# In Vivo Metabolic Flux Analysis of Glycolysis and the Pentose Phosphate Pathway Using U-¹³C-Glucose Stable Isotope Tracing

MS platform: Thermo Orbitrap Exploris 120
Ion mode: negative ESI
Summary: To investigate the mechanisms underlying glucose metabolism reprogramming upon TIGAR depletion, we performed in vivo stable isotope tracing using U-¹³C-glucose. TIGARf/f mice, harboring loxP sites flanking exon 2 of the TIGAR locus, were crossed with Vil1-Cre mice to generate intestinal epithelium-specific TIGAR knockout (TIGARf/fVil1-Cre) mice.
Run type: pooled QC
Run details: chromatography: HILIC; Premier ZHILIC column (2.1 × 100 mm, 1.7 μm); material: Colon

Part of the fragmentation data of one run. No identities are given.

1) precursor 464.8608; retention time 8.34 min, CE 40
<mz_array>288.8982 244.9108 229.8862 207.9966 203.0866 203.0506 202.0788 202.0541 201.0716 193.2453 96.9603</mz_array>
<intensity_array>29 26 33 20 966 26 1000 25 374 22 25</intensity_array>

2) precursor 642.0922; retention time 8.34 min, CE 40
<mz_array>345.8844 203.0870 202.0788 201.0715 149.9611 127.9424 71.9850</mz_array>
<intensity_array>22 1000 978 342 21 23 25</intensity_array>

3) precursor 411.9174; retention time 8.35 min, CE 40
<mz_array>369.6635 235.9738 234.9556 203.0869 203.0516 202.0788 201.0717 191.9655 190.9673 59.0139</mz_array>
<intensity_array>25 76 39 904 29 1000 348 32 26 152</intensity_array>

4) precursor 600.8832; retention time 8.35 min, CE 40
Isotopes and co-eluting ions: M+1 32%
<mz_array>450.9213 229.7826 206.7970 203.0868 202.0788 201.0712</mz_array>
<intensity_array>21 21 26 1000 983 394</intensity_array>

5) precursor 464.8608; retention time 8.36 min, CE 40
<mz_array>449.0693 427.9188 351.1891 289.8964 227.8963 203.0872 202.0788 202.0533 201.0715 96.9600</mz_array>
<intensity_array>21 23 23 22 26 905 1000 31 383 22</intensity_array>

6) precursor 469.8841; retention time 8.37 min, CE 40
<mz_array>346.8685 277.0919 203.0868 202.0788 201.0715 201.0356 150.9973 96.9165</mz_array>
<intensity_array>42 22 864 1000 327 21 20 25</intensity_array>

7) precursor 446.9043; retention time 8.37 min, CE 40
<mz_array>344.8700 203.0869 202.0788 202.0536 201.0716 166.9328</mz_array>
<intensity_array>34 869 1000 23 344 24</intensity_array>

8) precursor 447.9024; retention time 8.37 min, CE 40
<mz_array>363.8831 345.8676 301.8827 203.0869 203.0346 202.0788 201.0713</mz_array>
<intensity_array>25 34 25 888 20 1000 333</intensity_array>

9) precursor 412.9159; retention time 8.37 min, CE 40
<mz_array>253.9673 203.0868 202.1036 202.0788 202.0537 201.0715 191.9664 190.9677 59.0140</mz_array>
<intensity_array>24 870 30 1000 29 342 47 27 71</intensity_array>

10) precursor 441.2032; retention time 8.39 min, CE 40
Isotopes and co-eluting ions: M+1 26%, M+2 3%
<mz_array>441.2023 348.1939 254.1543 203.0868 202.0788 201.0715 201.0507</mz_array>
<intensity_array>542 22 63 904 1000 344 20</intensity_array>

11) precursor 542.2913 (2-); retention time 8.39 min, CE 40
<mz_array>542.2910 203.0868 202.0788 201.0714 64.6462</mz_array>
<intensity_array>74 1000 968 332 21</intensity_array>

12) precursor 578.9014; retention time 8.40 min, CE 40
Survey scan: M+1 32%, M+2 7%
<mz_array>578.9001 560.8973 480.9263 366.8931 313.8206 203.0870 202.1034 202.0788 202.0585 202.0543 201.0718 201.0299 158.9262</mz_array>
<intensity_array>59 21 66 38 27 1000 28 997 22 38 346 23 20</intensity_array>

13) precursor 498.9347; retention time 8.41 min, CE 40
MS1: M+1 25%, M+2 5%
<mz_array>498.9345 203.0871 202.1036 202.0788 201.0714 78.9593</mz_array>
<intensity_array>53 910 29 1000 384 44</intensity_array>

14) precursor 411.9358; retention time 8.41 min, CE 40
<mz_array>235.9739 209.9778 203.0866 202.0788 201.0712 191.9661 190.9681 153.1536 59.0137</mz_array>
<intensity_array>79 37 966 1000 364 44 75 35 202</intensity_array>

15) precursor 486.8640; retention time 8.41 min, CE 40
<mz_array>346.8671 328.9116 203.0866 202.0788 201.0716 141.9044 106.8824 104.0027</mz_array>
<intensity_array>35 51 850 1000 371 33 34 35</intensity_array>

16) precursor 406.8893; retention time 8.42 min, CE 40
<mz_array>245.0376 203.0868 202.0788 201.0717 169.1577 80.9653 63.0104</mz_array>
<intensity_array>29 798 1000 305 36 75 32</intensity_array>

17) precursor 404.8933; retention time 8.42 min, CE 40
<mz_array>203.0869 202.0788 201.0716 80.9652</mz_array>
<intensity_array>887 1000 383 361</intensity_array>

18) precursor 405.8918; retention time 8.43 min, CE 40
<mz_array>203.0868 202.0788 201.0714 92.9917 80.9653</mz_array>
<intensity_array>782 1000 323 29 268</intensity_array>

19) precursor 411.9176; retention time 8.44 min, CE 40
<mz_array>235.9741 209.9774 203.0870 202.0788 201.0713 195.9863 191.9655 190.9681 148.8847 59.0138</mz_array>
<intensity_array>100 35 883 1000 348 29 48 64 32 221</intensity_array>

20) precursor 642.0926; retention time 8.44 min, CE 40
<mz_array>556.4462 434.0095 345.8041 288.2213 271.8578 203.0867 202.0788 201.0714 137.1813</mz_array>
<intensity_array>34 33 30 28 27 905 1000 320 31</intensity_array>

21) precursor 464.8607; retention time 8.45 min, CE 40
<mz_array>402.0653 381.8405 353.9590 289.8963 273.9965 203.0868 202.0788 201.0711</mz_array>
<intensity_array>32 72 30 32 38 912 1000 374</intensity_array>

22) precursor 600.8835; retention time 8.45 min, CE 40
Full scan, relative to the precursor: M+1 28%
<mz_array>285.2834 218.2096 203.0872 203.0524 202.0788 201.0717 65.0583</mz_array>
<intensity_array>32 35 840 33 1000 303 34</intensity_array>

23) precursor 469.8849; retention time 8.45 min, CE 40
<mz_array>447.0405 427.2639 346.8694 258.8896 203.0869 202.0788 201.0721 173.9626 157.1015 54.0644</mz_array>
<intensity_array>29 31 78 41 948 1000 277 32 30 31</intensity_array>

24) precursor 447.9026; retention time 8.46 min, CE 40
<mz_array>405.8911 345.8703 301.8831 203.0870 202.0788 202.0542 201.0715 167.9302</mz_array>
<intensity_array>30 37 22 994 1000 44 345 27</intensity_array>

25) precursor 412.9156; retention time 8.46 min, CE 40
<mz_array>235.9780 203.0870 203.0321 202.0788 202.0563 201.0715 191.9662 93.0688 59.0141</mz_array>
<intensity_array>21 911 28 1000 28 337 42 21 66</intensity_array>

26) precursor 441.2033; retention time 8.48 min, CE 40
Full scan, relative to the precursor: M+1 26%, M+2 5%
<mz_array>441.2025 294.1498 254.1547 203.0870 202.0788 201.0717 201.0267</mz_array>
<intensity_array>644 29 72 959 1000 334 28</intensity_array>

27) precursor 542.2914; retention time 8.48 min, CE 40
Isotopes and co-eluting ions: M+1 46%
<mz_array>542.2943 203.0869 203.0519 202.1035 202.0788 201.0715</mz_array>
<intensity_array>60 933 23 26 1000 378</intensity_array>

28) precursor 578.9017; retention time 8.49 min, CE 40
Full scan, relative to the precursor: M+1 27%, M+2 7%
<mz_array>578.9006 480.9260 366.8965 203.0869 202.1035 202.0788 202.0577 202.0273 201.0717 174.9155 78.9593</mz_array>
<intensity_array>46 39 25 932 29 1000 26 22 357 21 26</intensity_array>

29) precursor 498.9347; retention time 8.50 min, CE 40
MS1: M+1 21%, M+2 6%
<mz_array>498.9349 203.0868 202.1036 202.0788 201.0717 78.9591</mz_array>
<intensity_array>45 838 26 1000 354 47</intensity_array>

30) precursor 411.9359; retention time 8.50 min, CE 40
<mz_array>253.9674 235.9734 203.0869 202.1032 202.0788 201.0717 191.9658 190.9685 189.8772 59.0137</mz_array>
<intensity_array>31 44 864 32 1000 324 31 27 21 103</intensity_array>

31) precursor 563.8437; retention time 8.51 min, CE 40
<mz_array>412.4693 203.0867 203.0510 202.0788 201.0714</mz_array>
<intensity_array>24 898 34 1000 341</intensity_array>

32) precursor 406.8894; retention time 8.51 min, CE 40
<mz_array>203.0869 202.1033 202.0788 202.0542 201.0717 80.9655 66.0883</mz_array>
<intensity_array>796 35 1000 23 304 30 24</intensity_array>

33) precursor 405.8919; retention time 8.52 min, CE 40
<mz_array>203.0870 202.0788 202.0538 201.0714 80.9653</mz_array>
<intensity_array>952 1000 31 326 242</intensity_array>

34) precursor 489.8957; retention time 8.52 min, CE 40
<mz_array>447.8793 313.9309 269.9440 203.1113 203.0868 202.1037 202.0788 201.0713 150.1873</mz_array>
<intensity_array>22 24 43 35 911 32 1000 328 21</intensity_array>

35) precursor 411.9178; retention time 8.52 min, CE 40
<mz_array>235.9750 203.0868 202.1145 202.0788 202.0535 202.0243 201.0714 191.9661 190.9683 59.0138</mz_array>
<intensity_array>37 912 22 1000 32 20 319 31 42 124</intensity_array>

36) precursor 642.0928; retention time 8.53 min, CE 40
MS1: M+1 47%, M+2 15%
<mz_array>426.2135 203.0869 202.0788 202.0536 201.0716</mz_array>
<intensity_array>21 908 1000 31 312</intensity_array>

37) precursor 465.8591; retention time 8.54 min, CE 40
<mz_array>424.8437 382.8381 290.8946 289.8974 203.0870 203.0517 202.0788 202.0576 201.0713 156.8525</mz_array>
<intensity_array>23 41 23 24 877 22 1000 22 334 21</intensity_array>

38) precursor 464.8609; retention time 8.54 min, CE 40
<mz_array>288.8989 229.8849 219.0819 203.0866 202.0788 202.0539 201.0712 86.9945</mz_array>
<intensity_array>43 31 27 931 1000 24 370 21</intensity_array>

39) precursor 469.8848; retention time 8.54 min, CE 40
<mz_array>346.8704 203.0868 202.0788 201.0715 166.1486</mz_array>
<intensity_array>34 923 1000 367 21</intensity_array>

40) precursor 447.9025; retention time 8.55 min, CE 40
<mz_array>363.8822 345.8690 301.8806 219.0806 203.0866 202.0788 201.0712 166.9317</mz_array>
<intensity_array>22 25 37 21 883 1000 337 33</intensity_array>

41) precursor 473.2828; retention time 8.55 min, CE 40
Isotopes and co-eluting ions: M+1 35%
<mz_array>473.2840 203.0867 202.1033 202.0788 202.0533 201.0712</mz_array>
<intensity_array>52 877 34 1000 33 305</intensity_array>

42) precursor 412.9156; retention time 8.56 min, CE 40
<mz_array>253.9663 203.0867 203.0580 203.0535 202.1033 202.0788 201.0717 201.0504 190.9681 59.0140</mz_array>
<intensity_array>28 942 29 21 36 1000 327 22 28 56</intensity_array>

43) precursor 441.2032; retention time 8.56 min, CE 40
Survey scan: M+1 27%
<mz_array>441.2027 384.1288 348.1985 294.1487 254.1547 203.0866 202.0788 201.0719</mz_array>
<intensity_array>719 25 34 29 48 838 1000 311</intensity_array>

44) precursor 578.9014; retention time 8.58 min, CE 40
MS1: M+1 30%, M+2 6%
<mz_array>578.9047 560.8905 480.9249 351.3829 313.8188 203.0870 202.0788 201.0715</mz_array>
<intensity_array>27 24 28 22 29 985 1000 367</intensity_array>

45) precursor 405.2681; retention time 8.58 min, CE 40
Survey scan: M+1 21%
<mz_array>405.2683 203.0868 202.0788 202.0538 201.0718 80.9652</mz_array>
<intensity_array>60 893 1000 42 273 243</intensity_array>

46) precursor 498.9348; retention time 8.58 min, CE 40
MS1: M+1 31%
<mz_array>203.0870 203.0525 203.0303 202.0788 201.0723 78.9591 74.0624</mz_array>
<intensity_array>1000 29 30 963 283 34 26</intensity_array>

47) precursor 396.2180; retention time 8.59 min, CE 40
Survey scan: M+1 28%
<mz_array>396.2181 380.1883 351.1956 285.0789 203.0868 203.0300 202.0788 201.0708</mz_array>
<intensity_array>515 42 49 25 838 27 1000 276</intensity_array>

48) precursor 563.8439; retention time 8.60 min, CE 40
<mz_array>468.1662 203.0869 202.0788 201.0721 59.0138</mz_array>
<intensity_array>23 886 1000 278 22</intensity_array>

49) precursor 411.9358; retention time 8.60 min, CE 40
<mz_array>253.9675 235.9756 203.0867 202.0788 201.0711 190.9687 190.8784 140.0137 59.0138</mz_array>
<intensity_array>34 61 995 1000 309 50 35 27 147</intensity_array>

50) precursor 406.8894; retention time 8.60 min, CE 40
<mz_array>382.8352 219.0821 203.0870 202.1031 202.0788 201.0714 201.0252 80.9651 73.0098 54.9111</mz_array>
<intensity_array>24 26 870 26 1000 296 21 46 24 26</intensity_array>

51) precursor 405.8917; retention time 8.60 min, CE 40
<mz_array>203.0867 202.0788 202.0543 201.0711 136.1774 99.8957 80.9652 55.0195</mz_array>
<intensity_array>865 1000 25 343 23 26 263 25</intensity_array>

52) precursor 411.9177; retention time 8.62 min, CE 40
<mz_array>263.2556 253.9680 235.9763 203.0867 202.0788 201.0714 191.9663 190.9689 88.0790 59.9400 59.0138 58.9215 53.9464</mz_array>
<intensity_array>28 34 42 1000 985 344 44 42 23 24 118 25 26</intensity_array>

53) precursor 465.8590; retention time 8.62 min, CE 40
<mz_array>424.8546 382.8370 320.8332 305.8080 289.8969 207.0008 203.0868 202.0788 201.0714 128.9524 124.0144 118.9950 105.0878</mz_array>
<intensity_array>25 38 25 26 22 24 815 1000 338 22 22 25 26</intensity_array>

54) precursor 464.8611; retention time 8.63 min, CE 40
<mz_array>244.9094 203.0870 202.0788 201.0718 151.9292</mz_array>
<intensity_array>30 871 1000 349 25</intensity_array>

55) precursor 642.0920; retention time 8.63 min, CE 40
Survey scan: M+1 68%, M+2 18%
<mz_array>203.0868 203.0527 202.1035 202.0788 201.0721</mz_array>
<intensity_array>880 21 29 1000 281</intensity_array>

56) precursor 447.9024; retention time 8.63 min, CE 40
<mz_array>345.8707 203.0869 202.0788 201.0934 201.0713</mz_array>
<intensity_array>36 948 1000 27 328</intensity_array>

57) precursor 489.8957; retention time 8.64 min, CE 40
<mz_array>269.9441 203.0870 202.0788 202.0542 201.0717</mz_array>
<intensity_array>22 1000 960 34 341</intensity_array>

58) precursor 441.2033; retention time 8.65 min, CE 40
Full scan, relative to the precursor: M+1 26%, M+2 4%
<mz_array>441.2024 348.1949 294.1486 254.1545 203.0869 202.0788 201.0715 101.0602</mz_array>
<intensity_array>654 23 29 49 914 1000 349 22</intensity_array>

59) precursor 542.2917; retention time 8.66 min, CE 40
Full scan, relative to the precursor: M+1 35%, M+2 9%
<mz_array>542.2911 203.0869 202.1035 202.0788 202.0541 201.0714</mz_array>
<intensity_array>86 1000 31 967 35 353</intensity_array>

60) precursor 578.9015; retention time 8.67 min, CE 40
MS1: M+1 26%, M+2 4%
<mz_array>203.0868 202.0788 202.0541 201.0714</mz_array>
<intensity_array>949 1000 22 341</intensity_array>
